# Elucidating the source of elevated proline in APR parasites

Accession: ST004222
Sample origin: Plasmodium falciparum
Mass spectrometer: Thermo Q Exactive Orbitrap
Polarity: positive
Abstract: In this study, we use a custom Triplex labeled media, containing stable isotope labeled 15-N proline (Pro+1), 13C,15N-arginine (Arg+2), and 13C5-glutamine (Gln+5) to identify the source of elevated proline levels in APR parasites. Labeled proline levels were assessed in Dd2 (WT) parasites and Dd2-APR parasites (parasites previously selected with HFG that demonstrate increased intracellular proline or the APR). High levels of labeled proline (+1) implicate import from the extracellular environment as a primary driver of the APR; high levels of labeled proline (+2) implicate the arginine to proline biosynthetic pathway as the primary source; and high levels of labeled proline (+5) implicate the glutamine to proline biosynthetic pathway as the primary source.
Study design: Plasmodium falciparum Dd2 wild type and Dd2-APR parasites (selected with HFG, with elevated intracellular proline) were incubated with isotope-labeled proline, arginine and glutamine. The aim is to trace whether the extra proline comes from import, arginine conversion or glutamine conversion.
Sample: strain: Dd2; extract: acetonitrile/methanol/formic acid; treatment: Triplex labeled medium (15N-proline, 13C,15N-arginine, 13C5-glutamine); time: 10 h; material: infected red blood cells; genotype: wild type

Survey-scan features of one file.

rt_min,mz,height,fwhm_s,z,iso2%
1.65,367.285,1.5e5,7,-,-
1.65,367.322,1.3e5,7,-,-
1.65,411.311,1.3e5,7,-,-
1.65,667.528,1.3e5,2,-,-
1.65,639.497,1.3e5,3,-,-
1.65,249.112,1.6e5,6,-,-
1.65,481.390,1.4e5,5,-,-
1.65,507.368,1.4e5,5,-,-
1.65,349.274,1.3e5,9,-,-
1.65,245.139,1.3e5,8,-,-
1.65,185.081,1.2e5,6,-,-
1.65,399.194,1.2e5,2,-,-
1.65,241.216,1.2e5,6,-,-
1.65,407.353,1.1e5,7,-,-
1.66,615.498,2.1e5,3,1,-
1.66,464.382,1.9e5,7,-,-
1.66,355.285,1.9e5,8,-,-
1.66,330.264,1.9e5,7,-,-
1.66,594.161,1.7e5,3,-,-
1.66,425.327,1.6e5,6,-,-
1.66,253.217,1.5e5,9,-,-
1.66,665.512,1.5e5,3,-,-
1.66,353.269,1.5e5,7,-,-
1.66,445.368,1.5e5,8,-,-
1.66,553.391,1.4e5,4,-,-
1.66,267.232,1.3e5,10,-,-
1.66,588.375,1.3e5,5,-,-
1.66,479.374,1.3e5,5,-,-
1.66,395.316,1.1e5,8,-,-
1.66,271.227,1.1e5,6,-,-
1.66,640.588,5.9e5,3,1,-
1.66,610.541,4.9e5,3,-,-
1.66,399.326,3.7e5,5,1,-
1.66,297.243,3.6e5,8,-,-
1.66,577.520,3.6e5,3,1,-
1.66,200.973,2.8e5,5,-,-
1.66,386.209,2.3e5,5,-,-
1.66,175.148,2.1e5,11,-,-
1.66,263.128,2.0e5,7,-,-
1.66,342.309,1.8e5,3,-,-
1.66,705.330,1.5e5,3,-,-
1.66,427.306,1.5e5,4,-,-
1.66,307.264,1.4e5,9,-,-
1.66,351.290,1.3e5,8,-,-
1.66,397.296,1.3e5,6,-,-
1.66,178.991,1.2e5,4,-,-
1.66,450.074,1.2e5,3,-,-
1.66,425.363,1.1e5,5,-,-
1.67,295.227,4.9e5,7,1,-
1.67,333.124,2.3e5,3,-,-
1.67,149.133,2.2e5,10,-,-
1.67,355.248,1.6e5,6,-,-
1.67,365.306,1.6e5,7,-,-
1.67,156.058,1.5e5,3,-,-
1.67,299.259,1.5e5,9,-,-
1.67,503.414,1.2e5,5,-,-
1.67,333.279,1.2e5,8,-,-
1.67,373.259,1.2e5,2,-,-
1.67,419.353,1.2e5,4,-,-
1.67,581.140,5.3e5,3,1,37
1.67,671.359,4.4e5,4,1,-
1.67,536.240,3.6e5,4,1,-
1.67,279.232,3.5e5,8,-,-
1.67,627.285,2.6e5,4,-,-
1.67,137.133,2.2e5,10,-,-
1.67,341.269,2.0e5,8,-,-
1.67,182.962,1.8e5,5,-,-
1.67,393.337,1.3e5,8,-,-
1.67,379.321,1.3e5,8,-,-
1.67,315.196,1.3e5,3,-,-
1.67,165.164,1.3e5,7,-,-
1.67,235.206,1.3e5,9,-,-
1.67,307.227,1.2e5,7,-,-
1.67,176.106,2.9e5,3,-,-
1.67,151.148,2.1e5,10,-,-
1.67,191.180,1.7e5,7,-,-
1.67,159.117,1.3e5,9,-,-
1.67,83.085,1.1e5,11,-,-
1.68,227.201,2.9e5,5,-,-
1.68,189.164,1.2e5,8,-,-
1.68,251.128,1.1e5,8,-,-
1.68,123.081,3.9e5,4,-,-
1.68,323.259,1.6e5,9,-,-
1.68,209.190,1.5e5,6,-,-
1.68,319.227,1.4e5,8,-,-
1.68,81.070,1.3e5,9,-,-
1.68,293.248,1.3e5,9,-,-
1.68,213.185,1.2e5,6,-,-
1.69,304.176,5.2e5,5,-,-
1.69,417.337,4.4e5,3,1,-
1.69,287.149,3.2e5,4,-,-
1.69,269.211,3.1e5,6,-,-
1.69,327.217,2.2e5,5,-,-
1.69,281.212,2.1e5,7,-,-
1.69,484.185,2.0e5,4,-,-
1.69,219.196,1.9e5,4,-,-
1.69,299.222,1.9e5,5,-,-
1.69,620.365,1.8e5,3,-,-
1.69,283.227,1.8e5,8,-,-
1.69,476.219,1.6e5,5,-,-
1.69,325.238,1.5e5,7,-,-
1.69,239.201,1.4e5,8,-,-
1.69,221.190,1.4e5,9,-,-
1.69,305.248,1.3e5,10,-,-
1.69,367.211,1.1e5,6,-,-
1.69,313.238,3.9e5,7,1,-
1.69,293.092,2.9e5,4,-,-
1.69,251.201,2.5e5,7,-,-
1.69,82.053,2.0e5,3,-,-
1.69,457.330,1.6e5,3,-,-
1.69,311.139,1.5e5,5,-,-
1.70,315.134,2.8e5,5,-,-
1.70,660.665,1.7e5,2,-,-
1.70,321.243,1.4e5,9,-,-
1.70,639.246,2.5e5,6,-,-
1.70,355.129,2.3e5,4,-,-
1.70,249.185,2.1e5,7,-,-
1.70,163.148,1.7e5,9,-,-
1.70,339.254,1.6e5,7,-,-
1.70,306.155,1.5e5,4,-,-
1.70,351.253,1.2e5,8,-,-
1.71,263.082,3.2e5,4,-,-
1.71,658.650,3.1e5,3,1,-
1.71,237.185,3.0e5,7,-,-
1.71,676.661,2.9e5,3,1,-
1.71,223.170,2.8e5,6,-,-
1.71,687.303,2.6e5,3,-,-
1.71,311.222,2.6e5,8,-,-
1.71,302.233,2.5e5,6,-,-
1.71,255.196,2.3e5,7,-,-
1.71,265.217,2.0e5,7,-,-
1.71,552.235,1.9e5,3,-,-
1.71,241.180,1.9e5,5,-,-
1.71,72.068,1.9e5,1,-,-
1.71,263.201,1.8e5,6,-,-
1.71,678.677,1.8e5,3,1,-
1.71,162.055,1.8e5,4,-,-
1.71,520.209,1.7e5,4,-,-
1.71,446.208,1.7e5,5,-,-
1.71,257.129,1.6e5,4,-,-
1.71,70.067,1.6e5,2,-,-
1.71,341.233,1.5e5,6,-,-
1.71,478.235,1.5e5,2,-,-
1.71,225.185,1.5e5,10,-,-
1.71,317.196,1.4e5,3,-,-
1.71,313.201,1.4e5,6,-,-
1.71,207.175,1.3e5,10,-,-
1.71,323.222,1.3e5,8,-,-
1.71,167.143,1.3e5,9,-,-
1.71,115.039,1.3e5,4,-,-
1.71,335.222,1.2e5,7,-,-
1.71,291.232,1.1e5,8,-,-
1.71,672.627,5.2e5,3,1,-
1.71,285.206,5.1e5,7,1,-
1.71,419.181,5.0e5,4,1,-
1.71,329.150,3.5e5,3,1,-
1.71,656.635,2.5e5,3,1,-
1.71,257.175,2.4e5,5,-,-
1.71,309.243,1.7e5,7,-,-
1.71,297.206,1.6e5,7,-,-
1.71,337.237,1.6e5,8,-,-
1.71,291.196,1.5e5,8,-,-
1.71,365.269,1.2e5,7,-,-
1.71,307.191,1.1e5,8,-,-
1.71,177.164,1.1e5,10,-,-
1.71,267.196,4.6e5,6,-,-
1.71,387.156,4.3e5,4,1,-
1.71,674.646,3.2e5,3,1,-
1.71,283.191,2.8e5,7,-,-
1.71,271.191,2.7e5,5,-,-
1.71,309.206,2.3e5,7,-,-
1.71,153.128,1.8e5,7,-,-
1.71,418.280,1.5e5,5,-,-
1.71,655.241,1.4e5,5,-,-
1.71,544.206,1.3e5,2,-,-
1.71,321.279,1.2e5,8,-,-
1.71,644.635,1.1e5,2,-,-
1.72,123.117,4.7e5,10,-,-
1.72,369.183,3.4e5,4,-,-
1.72,98.984,3.2e5,4,-,-
1.72,671.272,3.1e5,5,-,-
1.72,193.159,2.6e5,9,-,-
1.72,299.186,2.5e5,5,-,-
1.72,490.198,2.5e5,3,1,-
1.72,281.175,2.4e5,6,-,-
1.72,179.143,2.2e5,7,-,-
1.72,293.211,2.0e5,8,-,-
1.72,339.179,1.8e5,4,-,-
1.72,640.250,1.3e5,5,-,-
1.72,383.243,1.3e5,8,-,-
1.72,327.134,1.2e5,4,-,-
1.72,688.306,1.2e5,3,-,-
1.72,253.180,3.8e5,5,-,-
1.72,211.110,3.6e5,3,-,-
1.72,72.068,2.6e5,2,-,-
1.72,243.159,2.6e5,4,-,-
1.72,70.067,2.4e5,2,-,-
1.72,235.170,2.2e5,8,-,-
1.72,618.619,2.1e5,3,1,-
1.72,636.630,2.1e5,3,1,-
